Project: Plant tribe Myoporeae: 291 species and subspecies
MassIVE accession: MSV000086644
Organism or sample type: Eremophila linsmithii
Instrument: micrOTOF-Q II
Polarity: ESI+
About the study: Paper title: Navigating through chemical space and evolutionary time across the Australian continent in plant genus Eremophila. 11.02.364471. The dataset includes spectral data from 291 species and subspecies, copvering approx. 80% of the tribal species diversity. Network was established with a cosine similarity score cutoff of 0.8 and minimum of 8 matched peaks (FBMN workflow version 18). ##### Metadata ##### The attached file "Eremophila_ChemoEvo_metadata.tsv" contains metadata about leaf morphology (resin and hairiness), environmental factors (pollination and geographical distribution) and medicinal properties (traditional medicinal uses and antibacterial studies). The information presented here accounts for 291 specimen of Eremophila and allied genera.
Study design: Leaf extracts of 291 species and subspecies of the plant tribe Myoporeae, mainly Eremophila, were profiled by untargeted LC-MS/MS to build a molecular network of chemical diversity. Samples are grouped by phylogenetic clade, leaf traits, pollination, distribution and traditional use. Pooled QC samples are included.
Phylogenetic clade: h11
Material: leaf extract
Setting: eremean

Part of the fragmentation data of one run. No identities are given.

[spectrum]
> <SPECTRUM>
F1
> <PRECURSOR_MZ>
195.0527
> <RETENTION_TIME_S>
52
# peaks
(77.0382, 511);(81.0327, 114);(81.0709, 100);(91.0546, 481);(93.0699, 397);(103.0555, 350);(105.0711, 67);(121.0657, 999)
(122.0681, 145);(149.0603, 232)

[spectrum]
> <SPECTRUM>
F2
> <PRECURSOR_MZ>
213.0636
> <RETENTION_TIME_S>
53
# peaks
(77.0384, 323);(79.0564, 93);(81.0687, 133);(91.0545, 314);(93.0740, 221);(103.0534, 161);(121.0646, 999);(122.0666, 80)
(149.0563, 436);(177.0504, 96)

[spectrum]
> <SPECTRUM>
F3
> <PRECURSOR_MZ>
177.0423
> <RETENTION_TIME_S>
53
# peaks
(77.0381, 999);(79.0547, 147);(91.0539, 640);(93.0708, 556);(103.0556, 328);(105.0438, 105);(105.0726, 140);(121.0649, 506)
(131.0505, 180);(149.0622, 297)

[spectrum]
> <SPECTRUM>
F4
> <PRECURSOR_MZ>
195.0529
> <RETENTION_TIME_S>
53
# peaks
(77.0391, 399);(79.0537, 97);(81.0707, 95);(91.0549, 481);(93.0695, 468);(103.0545, 233);(121.0649, 999);(122.0688, 91)
(131.0484, 74);(149.0609, 213)

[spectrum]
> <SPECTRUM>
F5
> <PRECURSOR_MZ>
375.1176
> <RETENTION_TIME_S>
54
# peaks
(85.0266, 83);(121.0657, 193);(149.0600, 999);(150.0628, 142);(151.0743, 68);(167.0701, 110);(177.0562, 612);(178.0658, 98)
(195.0670, 330);(213.0741, 123)

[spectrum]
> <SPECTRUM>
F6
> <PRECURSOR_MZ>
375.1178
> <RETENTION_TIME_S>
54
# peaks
(121.0657, 242);(149.0608, 999);(150.0597, 116);(167.0719, 128);(168.0693, 65);(177.0554, 503);(178.0586, 79);(195.0605, 564)
(196.0629, 74);(213.0738, 56)

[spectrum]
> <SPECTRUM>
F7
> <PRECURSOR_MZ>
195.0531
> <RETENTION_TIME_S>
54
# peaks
(77.0390, 319);(79.0543, 117);(81.0337, 85);(81.0703, 120);(91.0545, 450);(93.0705, 370);(103.0545, 271);(121.0660, 999)
(122.0682, 74);(149.0587, 238)

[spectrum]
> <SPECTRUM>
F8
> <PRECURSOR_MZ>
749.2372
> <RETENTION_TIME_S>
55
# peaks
(149.0608, 82);(167.0715, 73);(177.0551, 107);(195.0656, 999);(196.0686, 105);(213.0763, 821);(214.0805, 99);(357.1192, 45)

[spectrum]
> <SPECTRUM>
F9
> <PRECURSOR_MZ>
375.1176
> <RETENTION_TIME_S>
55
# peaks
(121.0646, 147);(122.0678, 64);(137.0551, 68);(149.0605, 999);(150.0623, 126);(177.0560, 558);(195.0674, 377);(196.0740, 70)
(213.0767, 102);(225.1324, 68)

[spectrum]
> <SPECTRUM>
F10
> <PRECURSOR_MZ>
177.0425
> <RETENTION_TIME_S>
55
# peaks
(77.0388, 999);(79.0536, 217);(81.0324, 200);(91.0553, 889);(93.0690, 740);(103.0547, 842);(105.0724, 223);(121.0657, 441)
(131.0506, 349);(149.0579, 316)

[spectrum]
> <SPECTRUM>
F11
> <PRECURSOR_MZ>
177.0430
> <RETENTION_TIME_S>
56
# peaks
(77.0387, 999);(79.0546, 188);(91.0548, 878);(93.0705, 491);(103.0556, 492);(105.0426, 162);(105.0687, 273);(121.0656, 472)
(131.0467, 193);(149.0601, 303)

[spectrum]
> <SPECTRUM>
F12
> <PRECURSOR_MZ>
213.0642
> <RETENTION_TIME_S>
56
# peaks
(77.0375, 202);(81.0709, 76);(91.0546, 161);(93.0735, 155);(103.0532, 140);(105.0654, 61);(121.0641, 999);(122.0721, 121)
(131.0454, 61);(149.0598, 283)

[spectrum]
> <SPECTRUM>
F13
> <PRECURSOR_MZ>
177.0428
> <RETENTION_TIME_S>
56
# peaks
(77.0397, 999);(79.0547, 170);(91.0532, 818);(93.0691, 797);(95.0466, 132);(103.0543, 664);(105.0690, 405);(121.0688, 337)
(131.0510, 165);(149.0578, 205)

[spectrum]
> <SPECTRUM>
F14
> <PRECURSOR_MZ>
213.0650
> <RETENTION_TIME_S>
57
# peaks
(77.0387, 160);(79.0547, 134);(91.0551, 283);(93.0684, 298);(103.0547, 159);(121.0637, 999);(122.0662, 87);(131.0450, 69)
(149.0594, 383);(159.0438, 119)

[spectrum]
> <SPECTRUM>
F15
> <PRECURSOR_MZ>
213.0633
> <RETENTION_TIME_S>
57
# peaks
(77.0387, 99);(79.0527, 81);(81.0343, 67);(81.0683, 100);(91.0546, 301);(93.0718, 246);(103.0547, 126);(121.0644, 999)
(122.0690, 73);(149.0592, 265)

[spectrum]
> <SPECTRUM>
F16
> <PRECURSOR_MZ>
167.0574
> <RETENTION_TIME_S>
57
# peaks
(65.0399, 84);(77.0373, 584);(78.0454, 81);(79.0538, 203);(81.0713, 120);(91.0538, 491);(93.0702, 268);(103.0538, 287)
(120.0821, 155);(121.0637, 999)

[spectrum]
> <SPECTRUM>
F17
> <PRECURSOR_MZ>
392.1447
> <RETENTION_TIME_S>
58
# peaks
(97.0240, 55);(121.0662, 140);(149.0603, 999);(150.0656, 82);(167.0704, 264);(177.0548, 539);(178.0584, 61);(195.0663, 750)
(196.0667, 107);(213.0778, 59)

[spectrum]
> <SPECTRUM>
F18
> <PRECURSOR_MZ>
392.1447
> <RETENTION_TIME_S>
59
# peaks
(85.0268, 63);(107.0515, 61);(121.0650, 197);(149.0591, 999);(150.0635, 65);(167.0679, 175);(177.0531, 698);(195.0651, 751)
(196.0662, 89);(213.0782, 133)

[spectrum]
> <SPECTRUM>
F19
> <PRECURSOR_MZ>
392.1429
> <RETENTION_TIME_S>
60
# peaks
(121.0634, 186);(145.0507, 94);(149.0613, 999);(150.0616, 87);(167.0702, 286);(177.0538, 469);(178.0567, 66);(195.0646, 694)
(196.0652, 102);(213.0703, 107)

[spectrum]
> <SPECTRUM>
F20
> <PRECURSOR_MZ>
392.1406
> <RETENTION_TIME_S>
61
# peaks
(93.0715, 75);(121.0627, 101);(149.0605, 999);(159.0434, 63);(167.0710, 204);(168.0737, 68);(177.0551, 518);(178.0569, 80)
(195.0697, 524);(196.0787, 116)

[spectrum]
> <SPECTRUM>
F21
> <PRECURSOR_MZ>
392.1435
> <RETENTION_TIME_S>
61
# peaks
(85.0312, 57);(121.0673, 237);(149.0592, 999);(150.0639, 83);(167.0704, 227);(177.0541, 774);(178.0582, 196);(195.0670, 600)
(196.0674, 83);(213.0741, 143)

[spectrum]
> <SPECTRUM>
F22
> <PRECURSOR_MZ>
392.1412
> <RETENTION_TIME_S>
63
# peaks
(87.0526, 59);(121.0630, 168);(149.0594, 999);(150.0619, 50);(159.0420, 52);(167.0694, 157);(177.0541, 522);(178.0553, 98)
(195.0653, 640);(213.0803, 72)

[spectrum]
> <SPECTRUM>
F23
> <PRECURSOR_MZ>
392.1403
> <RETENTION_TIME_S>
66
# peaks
(121.0639, 147);(145.0483, 49);(149.0594, 999);(150.0599, 153);(159.0433, 73);(167.0710, 172);(177.0542, 821);(178.0597, 70)
(195.0647, 784);(213.0741, 101)

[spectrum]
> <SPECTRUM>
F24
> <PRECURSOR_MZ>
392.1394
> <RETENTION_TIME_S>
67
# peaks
(85.0266, 37);(121.0648, 131);(149.0602, 999);(150.0616, 80);(159.0491, 45);(167.0673, 148);(177.0576, 500);(195.0664, 490)
(196.0741, 50);(213.0770, 87)

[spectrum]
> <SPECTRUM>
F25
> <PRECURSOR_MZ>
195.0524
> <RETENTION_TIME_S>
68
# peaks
(77.0382, 328);(81.0337, 137);(91.0549, 659);(93.0713, 355);(94.0737, 123);(103.0543, 216);(121.0648, 999);(122.0651, 205)
(131.0443, 95);(149.0614, 143)

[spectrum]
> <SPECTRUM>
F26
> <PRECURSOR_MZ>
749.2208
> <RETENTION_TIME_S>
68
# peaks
(149.0613, 54);(163.0555, 55);(167.0730, 60);(177.0558, 103);(195.0663, 999);(196.0683, 130);(213.0755, 801);(214.0760, 117)
(357.1166, 108);(375.1624, 33)

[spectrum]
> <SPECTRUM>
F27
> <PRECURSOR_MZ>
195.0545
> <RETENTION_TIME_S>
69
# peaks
(77.0378, 399);(81.0349, 96);(91.0544, 470);(92.0567, 89);(93.0706, 278);(95.0491, 109);(103.0538, 357);(121.0640, 999)
(149.0599, 249);(159.0457, 90)

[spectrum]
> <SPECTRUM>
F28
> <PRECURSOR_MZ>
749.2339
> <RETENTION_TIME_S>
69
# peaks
(149.0586, 75);(163.0595, 39);(167.0702, 95);(177.0570, 92);(195.0659, 999);(196.0722, 99);(213.0750, 951);(214.0804, 103)
(325.1167, 36);(339.1122, 36)

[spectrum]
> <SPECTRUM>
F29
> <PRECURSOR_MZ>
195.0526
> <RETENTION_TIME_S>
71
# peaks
(77.0387, 394);(79.0556, 86);(81.0727, 172);(91.0556, 365);(93.0709, 319);(95.0502, 145);(103.0553, 246);(121.0648, 999)
(131.0505, 80);(149.0602, 113)

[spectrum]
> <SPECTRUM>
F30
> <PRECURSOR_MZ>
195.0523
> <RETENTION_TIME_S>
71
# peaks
(77.0387, 514);(79.0534, 172);(81.0714, 78);(91.0554, 472);(93.0704, 378);(103.0541, 306);(105.0696, 75);(121.0641, 999)
(122.0676, 117);(149.0583, 303)

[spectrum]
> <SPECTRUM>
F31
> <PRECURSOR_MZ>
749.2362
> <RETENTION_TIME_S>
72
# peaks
(149.0596, 103);(167.0714, 61);(177.0551, 109);(195.0654, 999);(196.0713, 89);(213.0755, 822);(214.0784, 83)

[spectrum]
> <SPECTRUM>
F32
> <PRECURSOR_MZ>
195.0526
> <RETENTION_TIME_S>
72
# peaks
(77.0382, 469);(79.0530, 117);(81.0342, 57);(81.0694, 57);(91.0543, 504);(93.0705, 387);(103.0531, 227);(121.0645, 999)
(122.0672, 137);(149.0606, 189)

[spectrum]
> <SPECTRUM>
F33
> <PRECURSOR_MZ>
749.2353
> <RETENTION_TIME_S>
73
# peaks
(149.0585, 95);(163.0592, 36);(167.0685, 63);(177.0543, 102);(195.0661, 999);(196.0687, 112);(213.0766, 833);(214.0790, 72)
(357.1194, 47);(375.1304, 36)

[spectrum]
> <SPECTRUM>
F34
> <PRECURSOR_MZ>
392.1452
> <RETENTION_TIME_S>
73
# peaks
(85.0289, 53);(121.0647, 164);(149.0602, 999);(150.0618, 122);(167.0685, 163);(177.0552, 653);(178.0585, 85);(195.0650, 602)
(196.0708, 55);(213.0741, 56)

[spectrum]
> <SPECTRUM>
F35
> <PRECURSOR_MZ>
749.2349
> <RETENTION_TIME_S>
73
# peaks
(149.0609, 71);(163.0585, 43);(167.0725, 61);(177.0545, 127);(195.0656, 999);(196.0679, 118);(213.0759, 945);(214.0786, 111)
(357.1178, 41);(375.1302, 39)

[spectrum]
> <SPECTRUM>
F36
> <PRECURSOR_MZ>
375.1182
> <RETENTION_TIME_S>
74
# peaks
(121.0628, 349);(127.0355, 95);(133.0673, 61);(147.0441, 54);(149.0609, 999);(150.0650, 152);(167.0668, 152);(177.0546, 404)
(195.0665, 396);(196.0675, 54)

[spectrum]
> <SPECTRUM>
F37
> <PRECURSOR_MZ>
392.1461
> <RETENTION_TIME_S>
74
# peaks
(85.0283, 56);(121.0655, 159);(149.0599, 999);(150.0606, 102);(159.0441, 88);(167.0709, 173);(177.0539, 743);(178.0565, 113)
(195.0653, 629);(213.0775, 55)

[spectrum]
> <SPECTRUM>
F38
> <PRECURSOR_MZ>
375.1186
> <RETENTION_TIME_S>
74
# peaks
(81.0671, 89);(121.0676, 264);(149.0595, 999);(150.0603, 131);(150.0870, 88);(167.0686, 114);(177.0546, 693);(178.0626, 95)
(195.0648, 443);(213.1053, 82)

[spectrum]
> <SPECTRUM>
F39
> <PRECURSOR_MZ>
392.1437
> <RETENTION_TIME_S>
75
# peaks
(85.0276, 54);(121.0644, 145);(149.0597, 999);(150.0634, 104);(167.0731, 176);(177.0546, 779);(178.0581, 86);(195.0659, 646)
(196.0673, 67);(213.0741, 72)

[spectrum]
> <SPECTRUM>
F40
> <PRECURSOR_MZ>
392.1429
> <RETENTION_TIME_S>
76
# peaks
(85.0279, 48);(121.0652, 200);(149.0600, 999);(150.0703, 61);(167.0717, 171);(177.0546, 613);(178.0561, 83);(195.0661, 613)
(196.0707, 90);(213.0727, 46)

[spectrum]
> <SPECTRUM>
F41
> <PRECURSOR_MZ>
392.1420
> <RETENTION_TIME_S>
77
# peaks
(85.0272, 66);(121.0649, 180);(149.0605, 999);(150.0647, 109);(159.0432, 66);(167.0704, 170);(177.0551, 650);(195.0648, 594)
(196.0664, 64);(213.0754, 87)

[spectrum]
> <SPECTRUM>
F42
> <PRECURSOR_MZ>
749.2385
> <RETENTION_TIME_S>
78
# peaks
(149.0587, 80);(167.0710, 90);(177.0567, 103);(195.0655, 999);(196.0693, 122);(213.0764, 895);(214.0784, 108);(357.1198, 34)
(375.1308, 38)

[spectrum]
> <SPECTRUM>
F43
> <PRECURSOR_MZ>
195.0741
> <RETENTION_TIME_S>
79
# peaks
(77.0388, 292);(79.0542, 135);(81.0351, 122);(81.0674, 180);(91.0549, 366);(93.0696, 349);(103.0555, 150);(121.0658, 999)
(122.0684, 103);(149.0596, 221)

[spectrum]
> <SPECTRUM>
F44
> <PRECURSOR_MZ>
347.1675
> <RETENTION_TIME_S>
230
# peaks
(81.0677, 238);(121.1006, 55);(123.1176, 61);(139.1131, 109);(167.1076, 108);(167.1403, 53);(177.1223, 59);(185.1178, 999)
(186.1239, 109);(199.1696, 49)

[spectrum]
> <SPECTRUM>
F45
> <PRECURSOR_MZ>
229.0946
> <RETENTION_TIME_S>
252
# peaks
(79.0538, 158);(81.0695, 999);(95.0835, 121);(105.0710, 292);(109.0645, 281);(111.0447, 480);(133.0653, 549);(135.0825, 186)
(137.0592, 136);(161.0607, 344)

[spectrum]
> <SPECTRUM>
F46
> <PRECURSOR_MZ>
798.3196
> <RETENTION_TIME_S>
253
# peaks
(179.0795, 70);(193.0903, 165);(194.0822, 50);(211.0955, 426);(212.1018, 44);(212.1417, 51);(229.1076, 999);(230.1142, 137)
(408.1865, 240);(409.1872, 103)

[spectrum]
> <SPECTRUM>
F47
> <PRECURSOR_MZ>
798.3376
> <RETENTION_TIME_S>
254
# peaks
(145.0804, 69);(193.0886, 344);(194.0850, 56);(211.0966, 313);(229.1074, 999);(230.1088, 115);(373.1510, 42);(391.1553, 81)
(408.1866, 286);(414.0338, 46)

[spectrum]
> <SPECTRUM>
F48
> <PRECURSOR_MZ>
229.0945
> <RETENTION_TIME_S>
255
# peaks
(79.0531, 201);(81.0703, 999);(105.0708, 507);(109.0656, 368);(111.0435, 511);(133.0636, 684);(151.0776, 206);(153.0575, 170)
(161.0611, 354);(179.0673, 169)

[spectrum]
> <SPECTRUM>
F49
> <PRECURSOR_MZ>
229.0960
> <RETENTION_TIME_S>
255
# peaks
(79.0522, 214);(81.0694, 999);(105.0724, 197);(109.0667, 326);(111.0441, 577);(133.0651, 680);(135.0802, 205);(151.0775, 169)
(161.0572, 285);(179.0661, 166)

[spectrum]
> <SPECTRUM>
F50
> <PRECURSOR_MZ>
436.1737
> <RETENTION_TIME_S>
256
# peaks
(109.0650, 114);(149.0603, 67);(151.0742, 260);(152.0774, 64);(161.0632, 105);(177.0540, 154);(179.0695, 999);(180.0714, 119)
(197.0798, 443);(198.0804, 99)

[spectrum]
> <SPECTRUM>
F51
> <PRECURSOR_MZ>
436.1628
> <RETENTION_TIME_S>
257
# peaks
(85.0279, 112);(109.0639, 113);(151.0748, 199);(161.0631, 77);(177.0499, 107);(177.0806, 86);(179.0717, 999);(180.0760, 183)
(197.0795, 612);(239.0905, 130)

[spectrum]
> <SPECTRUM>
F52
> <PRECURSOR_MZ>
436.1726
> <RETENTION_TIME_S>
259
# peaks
(81.0701, 72);(109.0674, 52);(133.0666, 64);(151.0756, 318);(161.0604, 105);(177.0581, 157);(179.0709, 999);(180.0772, 80)
(197.0809, 371);(198.0778, 85)

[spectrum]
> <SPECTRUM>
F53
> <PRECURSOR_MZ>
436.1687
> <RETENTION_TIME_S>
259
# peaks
(109.0668, 41);(145.0718, 46);(151.0751, 282);(161.0614, 96);(177.0556, 72);(179.0708, 999);(180.0744, 155);(197.0799, 606)
(198.0900, 85);(239.0924, 60)

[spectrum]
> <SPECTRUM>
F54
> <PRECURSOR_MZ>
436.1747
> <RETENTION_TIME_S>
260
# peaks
(81.0675, 40);(127.0343, 58);(151.0771, 287);(161.0641, 85);(179.0713, 999);(180.0686, 138);(197.0808, 403);(198.0858, 75)
(221.0763, 38);(239.0948, 73)

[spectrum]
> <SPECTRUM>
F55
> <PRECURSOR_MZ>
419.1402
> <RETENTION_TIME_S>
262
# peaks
(81.0682, 137);(109.0658, 111);(133.0669, 58);(151.0757, 539);(161.0615, 186);(179.0701, 999);(180.0728, 83);(197.0816, 923)
(198.0826, 131);(239.0899, 212)

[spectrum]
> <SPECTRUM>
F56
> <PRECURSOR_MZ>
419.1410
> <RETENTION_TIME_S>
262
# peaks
(81.0707, 68);(109.0653, 88);(133.0671, 85);(151.0744, 538);(161.0648, 130);(179.0707, 999);(180.0712, 224);(197.0817, 665)
(198.0904, 85);(239.0902, 145)

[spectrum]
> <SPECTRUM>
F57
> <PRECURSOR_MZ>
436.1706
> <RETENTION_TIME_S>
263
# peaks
(85.0306, 47);(109.0654, 63);(151.0740, 280);(161.0600, 156);(169.0855, 52);(179.0702, 999);(180.0748, 84);(197.0815, 431)
(198.0877, 44);(239.0922, 67)

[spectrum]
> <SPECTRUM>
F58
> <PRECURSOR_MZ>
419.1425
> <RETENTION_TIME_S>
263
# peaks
(81.0696, 170);(109.0623, 59);(151.0760, 836);(161.0600, 152);(169.0786, 76);(179.0702, 999);(180.0755, 194);(197.0819, 916)
(198.0840, 114);(239.0913, 165)

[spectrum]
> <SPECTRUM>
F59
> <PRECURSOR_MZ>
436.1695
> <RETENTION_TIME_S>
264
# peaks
(81.0692, 47);(109.0645, 61);(145.0502, 43);(151.0766, 235);(161.0599, 90);(179.0701, 999);(180.0740, 119);(197.0829, 447)
(198.0797, 66);(239.0891, 65)

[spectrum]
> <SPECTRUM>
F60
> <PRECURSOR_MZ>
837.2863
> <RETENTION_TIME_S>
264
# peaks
(179.0709, 256);(197.0801, 943);(239.0936, 835);(257.1047, 999);(258.1117, 185);(323.1140, 119);(341.1213, 261);(342.1189, 128)
(401.1370, 121);(419.1526, 104)

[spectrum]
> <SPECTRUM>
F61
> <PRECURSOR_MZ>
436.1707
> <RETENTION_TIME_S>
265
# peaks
(81.0705, 70);(133.0653, 51);(151.0753, 266);(161.0605, 97);(169.0831, 53);(179.0710, 999);(180.0744, 131);(197.0807, 498)
(198.0830, 50);(239.0902, 64)

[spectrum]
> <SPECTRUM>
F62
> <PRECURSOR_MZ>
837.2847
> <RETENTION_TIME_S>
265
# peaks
(179.0741, 382);(180.0707, 109);(197.0823, 999);(198.0876, 98);(239.0913, 805);(257.1040, 933);(323.1127, 110);(341.1238, 142)
(383.1514, 98);(402.1549, 102)

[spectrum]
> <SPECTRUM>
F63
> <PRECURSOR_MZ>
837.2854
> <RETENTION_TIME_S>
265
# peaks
(179.0691, 411);(197.0812, 999);(198.0822, 103);(239.0928, 671);(240.0958, 94);(257.1037, 923);(258.1027, 161);(341.1208, 160)
(401.1444, 209);(419.1640, 95)

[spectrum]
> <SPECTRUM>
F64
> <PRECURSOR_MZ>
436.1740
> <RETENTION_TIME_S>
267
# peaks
(85.0273, 79);(109.0656, 43);(133.0646, 55);(145.0490, 55);(151.0751, 257);(161.0607, 82);(179.0712, 999);(180.0756, 142)
(197.0809, 454);(198.0856, 59)

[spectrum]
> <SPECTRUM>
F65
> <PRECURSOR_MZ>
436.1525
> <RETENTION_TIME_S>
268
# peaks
(81.0704, 46);(109.0622, 51);(133.0635, 73);(151.0749, 297);(161.0590, 111);(179.0721, 999);(180.0735, 197);(197.0818, 575)
(198.0857, 55);(239.0916, 45)

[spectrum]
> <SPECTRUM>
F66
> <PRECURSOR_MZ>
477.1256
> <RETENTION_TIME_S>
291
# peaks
(97.0298, 69);(117.0311, 43);(145.0361, 43);(153.0488, 58);(163.0395, 999);(164.0387, 129);(165.0515, 53);(215.0673, 45)
(325.0919, 113);(325.1406, 88)

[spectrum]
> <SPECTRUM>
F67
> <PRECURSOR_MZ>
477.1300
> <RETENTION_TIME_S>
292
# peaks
(97.0282, 55);(111.0404, 43);(127.0385, 44);(137.0606, 40);(145.0680, 35);(153.0540, 83);(163.0395, 999);(164.0403, 110)
(181.0480, 76);(325.0951, 100)

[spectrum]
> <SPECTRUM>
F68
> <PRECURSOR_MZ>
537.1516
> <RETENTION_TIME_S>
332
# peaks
(137.0592, 40);(145.0484, 31);(163.0387, 999);(164.0387, 120);(165.0626, 50);(177.0533, 101);(181.0471, 99);(307.0827, 58)
(325.0952, 116);(326.0897, 35)

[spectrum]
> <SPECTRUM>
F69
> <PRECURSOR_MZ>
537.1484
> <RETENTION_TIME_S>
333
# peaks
(137.0570, 36);(145.0584, 37);(163.0388, 999);(164.0422, 188);(177.0569, 90);(181.0614, 40);(182.0882, 35);(195.0714, 38)
(307.0906, 62);(325.0905, 123)

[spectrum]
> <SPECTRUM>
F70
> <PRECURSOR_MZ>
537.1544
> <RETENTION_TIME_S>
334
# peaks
(89.0326, 37);(163.0387, 999);(164.0414, 143);(177.0530, 53);(179.0655, 33);(181.0518, 78);(307.0770, 68);(325.0922, 146)
(326.0921, 36)

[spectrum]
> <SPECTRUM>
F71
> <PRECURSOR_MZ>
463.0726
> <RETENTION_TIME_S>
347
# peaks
(123.8872, 44);(153.1258, 40);(163.0380, 49);(169.1316, 49);(171.1431, 61);(287.0551, 999);(288.0600, 159);(289.0485, 51)
(303.0492, 210)

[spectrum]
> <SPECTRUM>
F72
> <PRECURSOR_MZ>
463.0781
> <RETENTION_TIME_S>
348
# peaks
(123.1307, 30);(153.1241, 36);(257.0432, 31);(287.0544, 999);(288.0561, 136);(289.0834, 34);(303.0530, 138)

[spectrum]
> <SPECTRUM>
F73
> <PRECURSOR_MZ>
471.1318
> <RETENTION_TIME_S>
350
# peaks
(71.0486, 220);(85.0294, 380);(129.0553, 292);(147.0673, 86);(163.0397, 999);(164.0432, 86);(325.0929, 143)

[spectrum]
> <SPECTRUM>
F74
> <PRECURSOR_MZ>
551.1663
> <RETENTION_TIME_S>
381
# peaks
(145.0289, 38);(147.0417, 44);(177.0550, 999);(178.0538, 140);(195.0609, 66);(321.0969, 53);(339.1070, 117);(340.1238, 32)

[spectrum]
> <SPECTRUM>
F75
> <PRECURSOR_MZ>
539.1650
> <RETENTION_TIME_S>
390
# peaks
(133.0686, 81);(151.0737, 189);(161.0619, 236);(163.0371, 386);(179.0703, 999);(180.0808, 78);(181.0507, 457);(182.0540, 51)
(197.0793, 568);(359.1146, 72)

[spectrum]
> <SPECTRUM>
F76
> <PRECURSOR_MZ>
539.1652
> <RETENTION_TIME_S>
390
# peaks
(109.0641, 66);(133.0636, 66);(151.0746, 192);(152.0753, 114);(161.0598, 140);(163.0394, 313);(179.0711, 999);(180.0706, 115)
(181.0492, 766);(197.0812, 578)

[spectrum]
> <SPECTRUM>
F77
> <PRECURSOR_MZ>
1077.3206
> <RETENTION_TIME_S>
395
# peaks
(163.0417, 123);(179.0725, 141);(181.0484, 283);(197.0830, 384);(341.1265, 190);(359.1164, 185);(375.1049, 94);(377.1207, 999)
(378.1353, 217);(539.1781, 171)

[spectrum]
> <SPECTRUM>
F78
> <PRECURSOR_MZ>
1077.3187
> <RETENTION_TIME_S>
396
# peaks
(163.0377, 168);(179.0666, 205);(181.0491, 318);(197.0818, 504);(341.1263, 94);(359.1160, 230);(377.1249, 999);(378.1260, 162)
(539.1803, 285);(717.3315, 80)

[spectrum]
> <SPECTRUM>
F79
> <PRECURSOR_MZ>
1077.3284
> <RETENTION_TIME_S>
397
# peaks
(179.0716, 190);(181.0489, 317);(197.0823, 397);(357.0998, 86);(359.1107, 316);(377.1235, 999);(378.1279, 280);(521.1609, 161)
(539.1805, 180);(879.2528, 75)

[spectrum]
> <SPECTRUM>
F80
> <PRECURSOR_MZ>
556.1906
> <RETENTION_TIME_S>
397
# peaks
(133.0649, 71);(135.0469, 62);(163.0375, 373);(179.0713, 999);(180.0722, 117);(181.0507, 599);(182.0567, 76);(197.0810, 685)
(198.0895, 120);(198.1254, 95)

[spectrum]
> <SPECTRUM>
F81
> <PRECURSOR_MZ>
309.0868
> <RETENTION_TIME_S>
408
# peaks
(83.0474, 57);(105.0586, 47);(111.0487, 49);(117.0335, 64);(119.0579, 50);(134.0732, 48);(135.0454, 101);(145.0293, 114)
(163.0392, 999);(164.0391, 44)

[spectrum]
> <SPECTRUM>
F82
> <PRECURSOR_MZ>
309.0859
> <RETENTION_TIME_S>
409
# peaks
(69.0318, 46);(83.0484, 60);(105.0808, 49);(107.0492, 43);(122.1081, 47);(129.0543, 40);(135.0455, 116);(145.0291, 119)
(163.0387, 999);(164.0415, 132)

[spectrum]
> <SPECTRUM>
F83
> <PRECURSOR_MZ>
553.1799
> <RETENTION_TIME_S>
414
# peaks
(163.0392, 999);(164.0434, 90);(179.0722, 37);(181.0475, 91);(193.0870, 404);(194.0901, 58);(307.0870, 49);(325.0944, 177)
(326.0915, 42)

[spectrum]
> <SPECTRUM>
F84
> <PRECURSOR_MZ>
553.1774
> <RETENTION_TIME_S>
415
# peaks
(161.0581, 32);(163.0395, 999);(164.0421, 104);(179.0679, 66);(181.0493, 52);(193.0873, 396);(194.0920, 50);(211.0985, 32)
(307.0793, 67);(325.0919, 157)

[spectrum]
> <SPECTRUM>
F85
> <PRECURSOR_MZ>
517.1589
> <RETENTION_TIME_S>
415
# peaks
(163.0397, 83);(249.0872, 194);(250.1035, 131);(267.0905, 107);(277.0867, 315);(295.0901, 143);(309.1092, 89);(337.1097, 999)
(338.1131, 213);(467.1302, 113)

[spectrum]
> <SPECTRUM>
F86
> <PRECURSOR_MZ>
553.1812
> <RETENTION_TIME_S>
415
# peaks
(163.0401, 999);(164.0411, 104);(179.0748, 51);(181.0526, 65);(193.0868, 364);(194.0905, 30);(307.0872, 62);(325.0926, 186)
(326.0948, 36)

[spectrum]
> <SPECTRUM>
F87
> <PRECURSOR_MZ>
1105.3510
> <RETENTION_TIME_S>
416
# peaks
(163.0413, 335);(193.0872, 636);(211.0981, 191);(325.0920, 999);(326.0948, 166);(343.1037, 746);(344.1141, 198);(503.1561, 100)
(535.1871, 430);(536.1755, 123)

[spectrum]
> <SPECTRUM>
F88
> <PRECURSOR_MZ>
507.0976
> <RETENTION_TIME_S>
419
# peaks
(163.0405, 191);(177.0525, 72);(331.0783, 999);(331.1422, 110);(332.0814, 238);(332.1318, 111);(332.1852, 55)

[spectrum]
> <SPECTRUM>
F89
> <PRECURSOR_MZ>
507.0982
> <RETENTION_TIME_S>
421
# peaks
(163.0393, 204);(177.0561, 75);(178.0799, 38);(197.1182, 36);(244.0947, 38);(325.1227, 55);(331.0827, 999);(332.0819, 176)

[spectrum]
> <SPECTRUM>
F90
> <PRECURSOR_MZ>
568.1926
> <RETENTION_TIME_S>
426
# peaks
(149.0650, 160);(167.0760, 114);(177.0573, 999);(178.0576, 128);(193.0834, 66);(195.0664, 779);(321.1004, 133);(325.0896, 70)
(339.1051, 120);(353.1075, 72)

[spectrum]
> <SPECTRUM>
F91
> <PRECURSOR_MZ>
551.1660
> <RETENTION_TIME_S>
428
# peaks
(149.0581, 161);(177.0541, 999);(178.0564, 172);(195.0677, 395);(196.0715, 72);(247.0623, 78);(325.1076, 83);(339.1058, 110)
(353.0921, 85);(371.1129, 151)

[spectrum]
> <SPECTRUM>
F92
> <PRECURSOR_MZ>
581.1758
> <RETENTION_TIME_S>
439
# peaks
(163.0381, 999);(163.1093, 56);(164.0458, 96);(178.0491, 68);(179.0716, 57);(181.0482, 109);(307.0753, 51);(325.1010, 137)
(326.0973, 84);(547.1623, 49)

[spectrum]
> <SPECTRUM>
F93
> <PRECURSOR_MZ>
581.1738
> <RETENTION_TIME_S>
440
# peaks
(151.0868, 44);(162.0588, 38);(163.0396, 999);(164.0425, 86);(179.0708, 93);(181.0483, 127);(226.1392, 39);(245.1223, 35)
(307.0813, 91);(325.0942, 143)

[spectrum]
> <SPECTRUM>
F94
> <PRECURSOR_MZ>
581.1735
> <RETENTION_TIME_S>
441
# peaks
(89.0390, 35);(163.0388, 999);(164.0432, 121);(177.1225, 30);(179.0698, 121);(181.0492, 72);(182.0587, 42);(307.0813, 98)
(325.0985, 145);(326.0952, 33)

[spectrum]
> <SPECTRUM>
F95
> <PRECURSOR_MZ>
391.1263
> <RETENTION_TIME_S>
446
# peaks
(117.0393, 70);(133.0661, 68);(137.0562, 59);(145.0274, 109);(149.0642, 76);(151.0733, 92);(177.0551, 999);(178.0579, 110)
(179.0696, 95);(195.0611, 216)

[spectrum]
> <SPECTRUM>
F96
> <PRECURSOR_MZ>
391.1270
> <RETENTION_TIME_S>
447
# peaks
(81.0707, 47);(89.0394, 49);(145.0288, 87);(151.0744, 111);(161.0613, 84);(177.0543, 999);(177.1366, 55);(178.0616, 92)
(179.0737, 84);(195.0670, 291)

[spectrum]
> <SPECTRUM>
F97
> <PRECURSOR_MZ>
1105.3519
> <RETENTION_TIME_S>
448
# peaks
(177.0547, 175);(179.0759, 105);(195.0666, 486);(197.0817, 254);(341.1289, 97);(371.1133, 66);(373.1299, 257);(391.1400, 999)
(392.1403, 225);(553.1965, 288)

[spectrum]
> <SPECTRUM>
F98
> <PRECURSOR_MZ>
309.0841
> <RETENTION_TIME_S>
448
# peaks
(89.0394, 49);(117.0361, 34);(135.0449, 86);(145.0275, 145);(147.0427, 39);(163.0390, 999);(164.0418, 110)

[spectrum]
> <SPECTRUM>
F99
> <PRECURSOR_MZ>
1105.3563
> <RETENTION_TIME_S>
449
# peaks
(177.0568, 172);(179.0708, 166);(195.0642, 588);(196.0657, 125);(197.0803, 315);(341.1272, 86);(373.1313, 306);(391.1383, 999)
(392.1450, 183);(553.1949, 215)

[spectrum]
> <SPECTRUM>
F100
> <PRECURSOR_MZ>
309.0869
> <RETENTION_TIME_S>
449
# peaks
(83.0507, 40);(89.0386, 47);(117.0345, 52);(135.0441, 148);(145.0284, 131);(146.0252, 31);(147.0448, 35);(163.0396, 999)
(164.0429, 98)
